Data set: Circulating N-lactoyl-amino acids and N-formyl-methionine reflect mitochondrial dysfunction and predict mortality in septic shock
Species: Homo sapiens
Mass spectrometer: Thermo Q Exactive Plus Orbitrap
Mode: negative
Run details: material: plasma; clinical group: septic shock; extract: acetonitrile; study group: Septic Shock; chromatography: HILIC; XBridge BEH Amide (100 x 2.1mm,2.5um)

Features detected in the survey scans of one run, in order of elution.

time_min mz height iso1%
2.57 169.087 5.7e4 -
2.57 235.058 5.5e4 -
2.59 116.929 7.4e5 -
2.59 155.002 6.2e5 -
2.59 600.229 5.4e5 -
2.59 89.025 5.1e5 -
2.59 343.024 4.6e5 17
2.59 168.012 4.5e5 -
2.59 172.958 4.0e5 -
2.59 213.086 4.0e5 27
2.59 344.157 3.1e5 42
2.59 209.046 2.7e5 -
2.59 297.059 2.4e5 -
2.59 202.109 2.4e5 -
2.59 336.160 2.4e5 37
2.59 285.208 2.3e5 -
2.59 530.310 2.3e5 31
2.59 72.156 2.1e5 -
2.59 218.031 1.8e5 -
2.59 343.995 1.6e5 -
2.59 156.012 1.6e5 -
2.59 246.075 1.6e5 -
2.59 76.970 1.5e5 -
2.59 230.013 1.4e5 -
2.59 740.292 1.3e5 100
2.59 175.025 1.2e5 -
2.59 625.360 1.2e5 -
2.59 112.079 1.2e5 -
2.59 963.598 1.2e5 56
2.59 165.013 9.7e4 -
2.59 116.043 9.5e4 -
2.59 490.979 9.3e4 -
2.59 137.018 8.8e4 -
2.59 455.144 8.7e4 -
2.59 343.168 8.3e4 -
2.59 289.284 8.3e4 -
2.59 189.113 8.2e4 -
2.59 158.950 7.9e4 -
2.59 358.173 7.7e4 -
2.59 179.035 7.6e4 -
2.59 743.650 7.6e4 -
2.59 357.183 7.5e4 -
2.59 317.124 7.3e4 -
2.59 265.145 6.9e4 -
2.59 181.087 6.8e4 -
2.59 123.045 6.4e4 -
2.59 140.989 6.4e4 -
2.59 243.064 6.3e4 -
2.59 203.093 6.3e4 -
2.59 445.227 6.2e4 -
2.59 289.143 5.6e4 -
2.59 95.980 5.5e4 -
2.59 72.282 5.4e4 -
2.59 214.145 5.3e4 -
2.59 114.997 5.1e4 -
2.59 100.263 4.5e4 -
2.59 449.284 4.4e4 -
2.61 103.004 8.1e5 -
2.61 73.030 7.2e5 -
2.61 178.044 4.4e5 -
2.61 446.291 3.9e5 27
2.61 130.974 2.9e5 -
2.61 343.149 2.9e5 29
2.61 127.999 2.0e5 -
2.61 97.030 1.6e5 -
2.61 88.004 1.6e5 -
2.61 112.004 1.3e5 -
2.61 342.141 1.3e5 -
2.61 272.996 1.2e5 -
2.61 507.224 1.2e5 -
2.61 536.169 1.0e5 -
2.61 351.165 1.0e5 -
2.61 214.094 1.0e5 -
2.61 333.136 9.2e4 -
2.61 311.169 9.1e4 -
2.61 448.001 9.0e4 -
2.61 575.180 8.5e4 -
2.61 616.203 7.9e4 -
2.61 742.650 7.6e4 -
2.61 115.945 7.6e4 -
2.61 347.082 7.4e4 -
2.61 172.098 6.5e4 -
2.61 447.131 6.4e4 -
2.61 454.151 6.2e4 -
2.61 280.115 6.1e4 -
2.61 203.129 6.0e4 -
2.61 171.067 5.7e4 -
2.61 165.019 5.5e4 -
2.61 201.113 4.5e4 -
2.61 156.001 3.8e4 -
2.63 897.621 4.3e5 64
2.63 288.455 2.4e5 26
2.63 297.119 2.3e5 -
2.63 224.062 1.9e5 33
2.63 533.185 1.8e5 -
2.63 92.023 1.7e5 -
2.63 133.041 1.6e5 -
2.63 636.300 1.6e5 -
2.63 737.934 1.5e5 82
2.63 180.034 1.5e5 -
2.63 89.991 1.3e5 -
2.63 673.326 1.2e5 -
2.63 234.065 1.1e5 -
2.63 447.988 1.1e5 -
2.63 193.072 9.1e4 -
2.63 157.051 9.1e4 -
2.63 199.007 8.4e4 -
2.63 207.060 7.2e4 -
2.63 631.279 7.0e4 -
2.63 263.628 6.7e4 -
2.63 348.103 6.1e4 -
2.63 170.082 5.9e4 -
2.63 183.061 5.7e4 -
2.63 239.085 5.3e4 -
2.63 970.314 4.9e4 -
2.63 689.321 4.1e4 -
2.65 369.156 3.5e5 22
2.65 133.051 2.2e5 -
2.65 601.232 1.9e5 -
2.65 170.997 1.5e5 -
2.65 117.097 1.4e5 -
2.65 283.191 1.1e5 -
2.65 215.015 1.0e5 -
2.65 466.253 7.9e4 -
2.65 99.045 7.7e4 -
2.65 549.235 7.1e4 -
2.65 197.032 7.0e4 -
2.65 216.034 6.9e4 -
2.65 169.027 5.9e4 -
2.65 89.043 5.8e4 -
2.65 154.062 5.3e4 -
2.65 267.091 5.2e4 -
2.65 210.049 4.0e4 -
2.67 113.024 3.6e5 -
2.67 117.051 2.2e5 -
2.67 131.035 2.0e5 -
2.67 118.041 1.9e5 -
2.67 197.068 1.7e5 -
2.67 71.050 1.6e5 -
2.67 122.976 1.4e5 -
2.67 344.634 9.7e4 -
2.67 151.024 6.9e4 -
2.67 221.035 5.5e4 -
2.67 219.124 4.5e4 -
2.67 176.035 3.7e4 -
2.69 210.044 7.0e5 6
2.69 484.284 6.6e5 36
2.69 213.017 3.0e5 -
2.69 323.019 7.5e4 -
2.69 259.100 7.2e4 -
2.69 86.999 4.4e4 -
2.69 127.015 4.4e4 -
2.71 219.037 1.7e5 -
2.71 250.109 1.1e5 -
2.71 122.037 8.0e4 -
2.71 98.967 7.2e4 -
2.71 258.992 4.5e4 -
2.71 552.949 3.7e4 -
2.73 90.023 8.8e4 -
2.75 117.051 2.3e5 -
2.75 563.021 1.4e5 22
2.75 490.996 1.3e5 -
2.75 566.031 9.0e4 -
2.75 924.319 6.9e4 -
2.75 117.063 5.7e4 -
2.75 659.359 5.4e4 -
2.75 104.026 4.7e4 -
2.75 265.057 3.4e4 -
2.77 489.000 2.8e5 -
2.77 119.060 2.1e5 -
2.77 548.232 1.7e5 -
2.77 227.087 1.6e5 -
2.77 541.039 1.3e5 -
2.77 136.052 8.9e4 -
2.77 140.047 7.8e4 -
2.77 363.076 6.8e4 -
2.77 87.020 5.1e4 -
2.77 203.043 5.0e4 -
2.77 349.242 4.2e4 -
2.77 197.022 3.8e4 -
2.77 706.392 3.8e4 -
2.77 552.318 3.6e4 -
2.77 73.017 3.4e4 -
2.77 532.949 3.1e4 -
2.77 321.061 3.0e4 -
2.77 317.100 2.9e4 -
2.79 143.108 5.7e5 10
2.79 516.018 2.1e5 21
2.79 257.078 1.7e5 -
2.79 293.055 1.7e5 -
2.79 165.092 1.5e5 -
2.79 221.067 1.3e5 -
2.79 295.052 6.9e4 -
2.79 125.036 4.1e4 -
2.81 544.050 9.4e4 -
2.81 300.040 6.9e4 -
2.81 320.074 5.5e4 -
2.81 243.105 4.4e4 -
2.81 86.999 3.4e4 -
2.83 87.036 1.3e5 -
